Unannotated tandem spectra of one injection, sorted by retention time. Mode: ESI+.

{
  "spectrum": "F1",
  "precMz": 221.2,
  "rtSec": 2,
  "m_z": [73.6, 83.0, 87.4, 87.4, 196.5, 196.6, 196.6, 196.7, 196.7, 201.9, 202.0, 202.0, 202.1, 221.2],
  "I": [14, 7, 4, 8, 10, 8, 33, 6, 10, 16, 4, 56, 15, 100]
}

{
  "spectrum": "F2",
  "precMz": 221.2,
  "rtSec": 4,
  "m_z": [73.6, 83.0, 87.4, 89.9, 196.5, 196.5, 196.6, 196.6, 196.7, 196.7, 201.9, 202.0, 202.1, 221.2],
  "I": [18, 6, 5, 4, 4, 10, 7, 31, 6, 11, 14, 57, 14, 100]
}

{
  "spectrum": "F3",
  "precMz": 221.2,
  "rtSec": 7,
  "m_z": [73.6, 83.0, 87.4, 154.2, 196.5, 196.6, 196.6, 196.7, 196.7, 201.9, 202.0, 202.0, 202.1, 221.2],
  "I": [11, 7, 8, 3, 11, 7, 32, 4, 9, 17, 4, 57, 16, 100]
}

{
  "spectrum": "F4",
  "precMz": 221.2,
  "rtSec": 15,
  "m_z": [73.6, 73.6, 83.0, 87.4, 196.5, 196.5, 196.6, 196.6, 196.7, 196.7, 201.9, 202.0, 202.1, 221.2],
  "I": [15, 5, 5, 6, 5, 10, 7, 34, 6, 10, 15, 55, 14, 100]
}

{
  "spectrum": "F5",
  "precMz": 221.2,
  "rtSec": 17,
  "m_z": [73.6, 83.0, 87.4, 89.8, 108.5, 183.4, 196.5, 196.6, 196.7, 202.0, 221.2],
  "I": [12, 5, 7, 3, 3, 4, 10, 30, 10, 57, 100]
}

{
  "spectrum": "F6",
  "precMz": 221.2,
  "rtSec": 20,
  "m_z": [73.6, 83.0, 87.4, 196.5, 196.6, 196.6, 196.7, 196.7, 196.7, 196.7, 201.9, 202.0, 202.1, 221.2],
  "I": [15, 7, 5, 10, 8, 31, 5, 7, 9, 3, 16, 57, 14, 100]
}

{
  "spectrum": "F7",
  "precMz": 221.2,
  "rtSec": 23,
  "m_z": [73.6, 83.0, 87.4, 87.4, 196.5, 196.6, 196.6, 196.7, 196.7, 201.9, 202.0, 202.0, 202.1, 221.2],
  "I": [15, 7, 6, 4, 9, 8, 33, 4, 11, 14, 4, 55, 16, 100]
}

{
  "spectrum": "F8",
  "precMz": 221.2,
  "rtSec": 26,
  "m_z": [73.6, 73.6, 83.0, 87.4, 196.5, 196.6, 196.6, 196.7, 196.7, 201.9, 202.0, 202.1, 202.4, 221.2],
  "I": [16, 4, 8, 6, 10, 7, 33, 5, 10, 14, 57, 14, 4, 100]
}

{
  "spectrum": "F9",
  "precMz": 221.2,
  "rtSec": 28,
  "m_z": [73.6, 73.6, 83.0, 87.4, 196.5, 196.5, 196.6, 196.6, 196.7, 196.7, 201.9, 202.0, 202.1, 221.2],
  "I": [16, 4, 5, 7, 4, 12, 9, 31, 6, 10, 14, 57, 15, 100]
}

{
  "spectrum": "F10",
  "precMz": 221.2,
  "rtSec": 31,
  "m_z": [73.6, 79.4, 83.0, 86.7, 87.4, 138.0, 183.0, 183.4, 196.5, 196.6, 196.7, 202.0, 202.1, 221.2],
  "I": [15, 3, 6, 3, 5, 3, 3, 4, 12, 32, 8, 57, 13, 100]
}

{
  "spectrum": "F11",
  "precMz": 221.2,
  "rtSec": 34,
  "m_z": [73.6, 73.6, 83.0, 87.4, 183.4, 196.5, 196.6, 196.6, 196.6, 196.7, 201.9, 202.0, 202.1, 221.2],
  "I": [7, 14, 5, 7, 4, 11, 7, 4, 35, 11, 15, 60, 15, 100]
}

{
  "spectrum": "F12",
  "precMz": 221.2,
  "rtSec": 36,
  "m_z": [73.6, 73.6, 83.0, 87.4, 87.4, 196.5, 196.6, 196.6, 196.7, 196.7, 201.9, 202.0, 202.1, 221.2],
  "I": [8, 11, 6, 6, 4, 9, 7, 34, 6, 9, 16, 57, 15, 100]
}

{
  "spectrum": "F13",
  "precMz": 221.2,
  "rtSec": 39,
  "m_z": [73.6, 83.0, 87.4, 196.5, 196.5, 196.6, 196.6, 196.7, 196.7, 201.9, 202.0, 202.1, 216.3, 221.2],
  "I": [13, 6, 8, 3, 12, 7, 33, 5, 11, 17, 58, 15, 3, 100]
}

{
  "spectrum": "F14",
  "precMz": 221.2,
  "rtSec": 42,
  "m_z": [69.3, 73.6, 76.9, 83.0, 87.4, 103.9, 139.9, 181.2, 196.5, 196.6, 196.7, 202.0, 221.2],
  "I": [3, 14, 2, 6, 6, 2, 2, 2, 13, 31, 9, 57, 100]
}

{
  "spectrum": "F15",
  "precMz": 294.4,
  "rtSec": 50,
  "m_z": [73.6, 83.0, 87.4, 196.5, 196.6, 196.6, 196.7, 196.7, 201.9, 202.0, 202.1, 221.2, 221.3, 294.4],
  "I": [17, 6, 8, 9, 8, 35, 4, 10, 15, 58, 15, 100, 6, 50]
}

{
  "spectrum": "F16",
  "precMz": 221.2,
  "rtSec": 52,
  "m_z": [73.6, 79.1, 83.0, 87.4, 91.4, 129.3, 183.4, 196.5, 196.6, 196.7, 202.0, 221.2],
  "I": [13, 3, 6, 6, 3, 3, 5, 11, 31, 11, 57, 100]
}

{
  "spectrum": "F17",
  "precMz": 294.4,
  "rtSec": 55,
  "m_z": [73.6, 73.6, 83.0, 87.4, 196.5, 196.6, 196.6, 196.7, 201.9, 202.0, 202.1, 221.2, 294.3, 294.4],
  "I": [5, 14, 5, 7, 11, 6, 32, 10, 16, 57, 14, 100, 9, 46]
}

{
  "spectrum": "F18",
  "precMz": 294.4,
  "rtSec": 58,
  "m_z": [73.6, 83.0, 87.4, 196.5, 196.6, 196.6, 196.7, 196.7, 201.9, 202.0, 202.1, 221.2, 294.4],
  "I": [15, 6, 7, 9, 9, 33, 5, 9, 16, 58, 16, 100, 49]
}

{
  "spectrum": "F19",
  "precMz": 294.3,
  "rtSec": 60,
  "m_z": [73.6, 83.0, 87.4, 196.5, 196.6, 196.6, 196.6, 196.7, 196.7, 201.9, 202.0, 202.1, 221.2, 294.3],
  "I": [14, 6, 6, 10, 8, 33, 5, 5, 12, 14, 57, 14, 100, 47]
}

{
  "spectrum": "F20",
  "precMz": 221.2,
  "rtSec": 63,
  "m_z": [73.6, 83.0, 87.4, 196.5, 196.6, 196.6, 196.6, 196.7, 196.7, 201.9, 202.0, 202.1, 221.2, 221.3],
  "I": [15, 5, 8, 9, 9, 31, 4, 7, 9, 16, 57, 16, 100, 5]
}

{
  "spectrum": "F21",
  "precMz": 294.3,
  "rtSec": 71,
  "m_z": [83.0, 87.4, 196.5, 196.6, 196.6, 196.7, 201.9, 202.0, 202.1, 221.2, 294.3, 294.3],
  "I": [5, 7, 10, 8, 33, 10, 14, 58, 14, 100, 5, 44]
}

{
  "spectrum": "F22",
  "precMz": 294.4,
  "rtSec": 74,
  "m_z": [73.6, 83.0, 87.4, 196.5, 196.6, 196.7, 202.0, 221.2, 294.4],
  "I": [14, 6, 7, 10, 33, 8, 58, 100, 47]
}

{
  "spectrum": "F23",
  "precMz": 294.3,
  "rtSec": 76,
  "m_z": [73.6, 83.0, 87.4, 196.5, 196.6, 196.7, 202.0, 221.2, 294.4],
  "I": [14, 6, 9, 10, 34, 8, 58, 100, 47]
}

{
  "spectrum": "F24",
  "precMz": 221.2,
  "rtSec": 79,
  "m_z": [59.9, 73.6, 83.0, 87.4, 96.5, 196.5, 196.5, 196.6, 196.7, 201.9, 202.0, 202.0, 202.1, 221.2],
  "I": [3, 14, 6, 8, 3, 3, 10, 32, 9, 15, 3, 55, 14, 100]
}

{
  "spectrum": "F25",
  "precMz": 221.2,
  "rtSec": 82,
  "m_z": [73.6, 73.6, 83.0, 87.4, 87.4, 196.5, 196.6, 196.6, 196.7, 196.7, 201.9, 202.0, 202.1, 221.2],
  "I": [14, 4, 6, 8, 4, 9, 7, 32, 8, 10, 17, 56, 16, 100]
}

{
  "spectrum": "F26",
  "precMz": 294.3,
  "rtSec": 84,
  "m_z": [73.6, 83.0, 87.4, 196.5, 196.6, 196.7, 202.0, 221.2, 294.4],
  "I": [12, 5, 7, 9, 30, 12, 57, 100, 42]
}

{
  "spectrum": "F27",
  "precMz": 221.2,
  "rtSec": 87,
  "m_z": [73.6, 83.0, 87.4, 87.4, 87.4, 196.5, 196.6, 196.6, 196.7, 196.7, 201.9, 202.0, 202.1, 221.2],
  "I": [17, 6, 4, 7, 3, 10, 7, 34, 7, 10, 17, 57, 16, 100]
}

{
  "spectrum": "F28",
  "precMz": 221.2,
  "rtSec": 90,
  "m_z": [73.6, 83.0, 87.4, 87.4, 87.4, 196.5, 196.6, 196.6, 196.7, 196.7, 201.9, 202.0, 202.1, 221.2],
  "I": [16, 6, 4, 7, 4, 11, 7, 33, 7, 10, 17, 58, 15, 100]
}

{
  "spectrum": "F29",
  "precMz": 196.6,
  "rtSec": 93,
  "m_z": [52.9, 55.3, 58.7, 64.1, 73.6, 82.1, 83.0, 87.4, 152.7, 196.5, 196.6, 196.7],
  "I": [7, 49, 8, 7, 47, 7, 19, 19, 9, 29, 100, 27]
}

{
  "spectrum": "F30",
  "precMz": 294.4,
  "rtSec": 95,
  "m_z": [73.6, 83.0, 87.4, 196.5, 196.5, 196.6, 196.6, 196.7, 196.7, 201.9, 202.0, 202.1, 221.2, 294.4],
  "I": [16, 6, 7, 6, 10, 7, 32, 6, 12, 16, 58, 14, 100, 49]
}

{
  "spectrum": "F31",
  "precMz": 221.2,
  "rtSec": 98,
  "m_z": [73.6, 83.0, 87.4, 87.4, 196.5, 196.5, 196.6, 196.6, 196.7, 196.7, 201.9, 202.0, 202.1, 221.2],
  "I": [16, 5, 7, 4, 4, 10, 7, 33, 6, 10, 14, 56, 16, 100]
}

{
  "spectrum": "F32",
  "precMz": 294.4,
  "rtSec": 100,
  "m_z": [73.6, 83.0, 87.4, 196.5, 196.6, 196.7, 202.0, 221.2, 294.4],
  "I": [12, 6, 7, 11, 34, 10, 57, 100, 45]
}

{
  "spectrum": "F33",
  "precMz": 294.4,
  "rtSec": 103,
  "m_z": [73.6, 73.6, 83.0, 87.4, 196.5, 196.6, 196.6, 196.7, 201.9, 202.0, 202.1, 221.2, 294.3, 294.3],
  "I": [6, 13, 7, 7, 11, 8, 33, 11, 16, 56, 15, 100, 12, 45]
}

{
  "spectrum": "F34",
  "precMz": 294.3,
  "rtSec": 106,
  "m_z": [73.6, 83.0, 87.4, 196.5, 196.6, 196.6, 196.7, 196.7, 201.9, 202.0, 202.1, 221.2, 294.4, 294.4],
  "I": [14, 6, 7, 9, 6, 31, 5, 10, 15, 59, 14, 100, 44, 11]
}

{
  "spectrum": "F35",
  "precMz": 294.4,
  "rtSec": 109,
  "m_z": [73.6, 83.0, 87.4, 87.4, 196.5, 196.6, 196.6, 196.7, 196.7, 201.9, 202.0, 202.1, 221.2, 294.3],
  "I": [12, 7, 5, 6, 10, 8, 33, 6, 10, 17, 56, 14, 100, 42]
}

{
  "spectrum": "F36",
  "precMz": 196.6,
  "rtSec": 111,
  "m_z": [55.3, 73.6, 74.0, 83.0, 87.4, 92.3, 125.9, 145.9, 169.8, 183.2, 196.4, 196.5, 196.6, 196.7],
  "I": [54, 54, 7, 18, 19, 9, 8, 7, 9, 8, 9, 32, 100, 35]
}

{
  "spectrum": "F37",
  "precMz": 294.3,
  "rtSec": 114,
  "m_z": [73.6, 83.0, 87.4, 196.6, 196.7, 202.0, 221.2, 294.3],
  "I": [14, 5, 6, 31, 9, 56, 100, 46]
}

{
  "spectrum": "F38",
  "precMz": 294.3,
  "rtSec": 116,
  "m_z": [73.6, 83.0, 87.4, 196.5, 196.6, 196.6, 196.7, 201.9, 202.0, 202.1, 221.2, 221.3, 294.2, 294.3],
  "I": [18, 5, 6, 10, 8, 33, 11, 15, 58, 14, 100, 5, 5, 49]
}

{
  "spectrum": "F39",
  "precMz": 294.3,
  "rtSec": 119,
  "m_z": [73.6, 83.0, 87.4, 89.8, 196.5, 196.6, 196.7, 202.0, 221.2, 294.3],
  "I": [15, 6, 7, 4, 11, 32, 12, 56, 100, 46]
}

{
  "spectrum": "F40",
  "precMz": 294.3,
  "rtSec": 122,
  "m_z": [73.6, 83.0, 87.4, 87.4, 196.5, 196.5, 196.6, 196.6, 196.7, 201.9, 202.0, 202.1, 221.2, 294.3],
  "I": [16, 6, 5, 7, 4, 11, 5, 32, 10, 15, 56, 15, 100, 47]
}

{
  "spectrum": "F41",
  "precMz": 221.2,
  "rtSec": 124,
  "m_z": [53.2, 62.8, 72.0, 73.6, 83.0, 84.9, 87.4, 96.6, 196.5, 196.6, 196.7, 202.0, 202.4, 221.2],
  "I": [3, 3, 3, 17, 5, 3, 7, 3, 11, 32, 10, 57, 4, 100]
}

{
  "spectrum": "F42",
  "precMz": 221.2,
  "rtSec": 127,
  "m_z": [73.6, 73.6, 83.0, 87.4, 196.5, 196.6, 196.6, 196.7, 196.7, 201.9, 202.0, 202.1, 221.2, 221.2],
  "I": [7, 13, 4, 7, 12, 8, 32, 6, 9, 15, 57, 15, 100, 5]
}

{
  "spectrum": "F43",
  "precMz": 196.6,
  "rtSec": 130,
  "m_z": [55.3, 73.6, 73.6, 73.6, 83.0, 87.4, 183.5, 196.5, 196.5, 196.6, 196.6, 196.6, 196.7, 196.7],
  "I": [53, 17, 46, 13, 18, 23, 10, 11, 26, 24, 13, 100, 20, 25]
}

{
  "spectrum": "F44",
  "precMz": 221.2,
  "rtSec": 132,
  "m_z": [73.6, 73.6, 83.0, 87.4, 196.5, 196.5, 196.6, 196.6, 196.7, 196.7, 201.9, 202.0, 202.1, 221.2],
  "I": [7, 15, 4, 8, 4, 9, 7, 32, 6, 11, 16, 55, 17, 100]
}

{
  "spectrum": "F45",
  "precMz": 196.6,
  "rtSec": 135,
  "m_z": [55.3, 73.6, 73.6, 83.0, 87.4, 87.4, 105.1, 132.7, 183.5, 196.5, 196.6, 196.6, 196.7, 196.7],
  "I": [54, 25, 31, 17, 11, 21, 9, 9, 11, 31, 26, 100, 14, 26]
}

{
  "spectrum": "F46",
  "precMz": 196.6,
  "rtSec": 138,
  "m_z": [55.3, 71.3, 73.6, 73.6, 83.0, 87.4, 87.4, 183.5, 196.5, 196.6, 196.6, 196.7, 196.7, 196.7],
  "I": [51, 9, 46, 8, 17, 22, 9, 10, 33, 25, 100, 11, 17, 31]
}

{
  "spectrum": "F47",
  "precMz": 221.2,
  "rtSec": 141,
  "m_z": [73.6, 80.9, 83.0, 87.4, 115.0, 136.8, 151.5, 183.3, 196.5, 196.5, 196.6, 196.7, 202.0, 221.2],
  "I": [15, 3, 6, 6, 3, 3, 3, 3, 4, 8, 31, 10, 57, 100]
}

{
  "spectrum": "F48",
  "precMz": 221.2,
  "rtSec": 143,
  "m_z": [69.6, 73.6, 83.0, 87.4, 97.2, 183.5, 196.5, 196.6, 196.7, 202.0, 221.2],
  "I": [3, 18, 6, 7, 3, 3, 10, 32, 9, 57, 100]
}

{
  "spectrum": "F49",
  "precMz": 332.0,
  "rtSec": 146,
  "m_z": [83.0, 87.4, 196.5, 196.6, 196.6, 196.7, 201.9, 202.0, 202.1, 221.2, 294.3, 294.4, 294.4, 332.0],
  "I": [6, 7, 11, 7, 32, 10, 15, 58, 15, 100, 5, 39, 12, 18]
}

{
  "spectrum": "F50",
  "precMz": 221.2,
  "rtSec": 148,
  "m_z": [73.6, 83.0, 87.4, 87.4, 196.5, 196.6, 196.6, 196.7, 196.7, 196.7, 201.9, 202.0, 202.1, 221.2],
  "I": [14, 6, 8, 4, 10, 7, 34, 6, 10, 4, 17, 57, 15, 100]
}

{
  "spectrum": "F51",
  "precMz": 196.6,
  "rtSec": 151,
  "m_z": [55.3, 73.6, 83.0, 87.4, 87.4, 87.4, 183.5, 196.5, 196.5, 196.6, 196.6, 196.7, 196.7, 196.7],
  "I": [56, 46, 12, 10, 23, 11, 10, 13, 28, 25, 100, 13, 27, 10]
}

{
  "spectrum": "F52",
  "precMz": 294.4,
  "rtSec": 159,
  "m_z": [73.6, 83.0, 87.4, 196.5, 196.6, 196.6, 196.7, 196.7, 201.9, 202.0, 202.1, 221.2, 294.4, 294.4],
  "I": [15, 5, 6, 11, 9, 31, 6, 10, 14, 56, 15, 100, 47, 5]
}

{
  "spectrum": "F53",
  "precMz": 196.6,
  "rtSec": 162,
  "m_z": [55.3, 73.6, 83.0, 87.4, 90.7, 138.0, 144.1, 183.3, 183.5, 196.5, 196.6, 196.7],
  "I": [49, 36, 16, 22, 9, 7, 8, 10, 10, 30, 100, 29]
}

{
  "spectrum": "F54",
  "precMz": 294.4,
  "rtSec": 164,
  "m_z": [73.6, 83.0, 87.4, 196.5, 196.6, 196.6, 196.7, 196.7, 201.9, 202.0, 202.1, 221.2, 294.4],
  "I": [16, 6, 7, 9, 7, 33, 5, 10, 14, 59, 14, 100, 49]
}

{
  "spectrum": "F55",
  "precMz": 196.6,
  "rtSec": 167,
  "m_z": [55.3, 62.5, 65.0, 73.4, 73.6, 73.6, 83.0, 87.4, 87.4, 196.5, 196.6, 196.6, 196.7, 196.7],
  "I": [52, 8, 8, 8, 32, 32, 17, 12, 19, 31, 22, 100, 22, 32]
}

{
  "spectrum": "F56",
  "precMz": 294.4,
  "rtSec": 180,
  "m_z": [83.0, 87.4, 196.5, 196.6, 196.6, 196.6, 196.7, 196.7, 202.0, 202.0, 202.1, 221.2, 294.4],
  "I": [6, 7, 10, 8, 33, 4, 5, 10, 16, 57, 14, 100, 46]
}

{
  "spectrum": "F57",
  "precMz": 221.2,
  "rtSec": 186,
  "m_z": [73.6, 83.0, 87.4, 196.5, 196.6, 196.6, 196.7, 202.0, 202.0, 202.0, 202.1, 221.2, 221.2, 221.3],
  "I": [17, 6, 8, 9, 8, 35, 10, 15, 5, 57, 15, 100, 4, 4]
}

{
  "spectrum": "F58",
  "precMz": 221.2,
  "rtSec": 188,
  "m_z": [73.6, 83.0, 87.4, 87.4, 196.6, 196.6, 196.6, 196.7, 196.7, 202.0, 202.0, 202.0, 202.1, 221.2],
  "I": [17, 7, 6, 4, 11, 5, 33, 6, 9, 17, 3, 58, 16, 100]
}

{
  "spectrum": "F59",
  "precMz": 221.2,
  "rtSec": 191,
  "m_z": [72.8, 73.6, 83.0, 87.4, 100.1, 129.4, 183.5, 196.6, 196.6, 196.7, 202.0, 221.2],
  "I": [3, 13, 6, 7, 3, 3, 3, 10, 34, 8, 59, 100]
}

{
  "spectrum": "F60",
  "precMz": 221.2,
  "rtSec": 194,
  "m_z": [73.6, 73.6, 83.0, 87.4, 87.4, 196.6, 196.6, 196.6, 196.7, 196.7, 202.0, 202.0, 202.1, 221.2],
  "I": [18, 4, 6, 5, 6, 9, 8, 35, 5, 11, 15, 57, 15, 100]
}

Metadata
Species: Streptomyces sp.
Study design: Mass spectrometry data of legonoxamine A, a hydroxamate siderophore from Streptomyces sp. MA37, deposited for GNPS.
Sample: strain: MA37; material: legonoxamine A (hydroxamate siderophore); method: HR-ESI-MS
Title: Legonoxamine A siderophore
MassIVE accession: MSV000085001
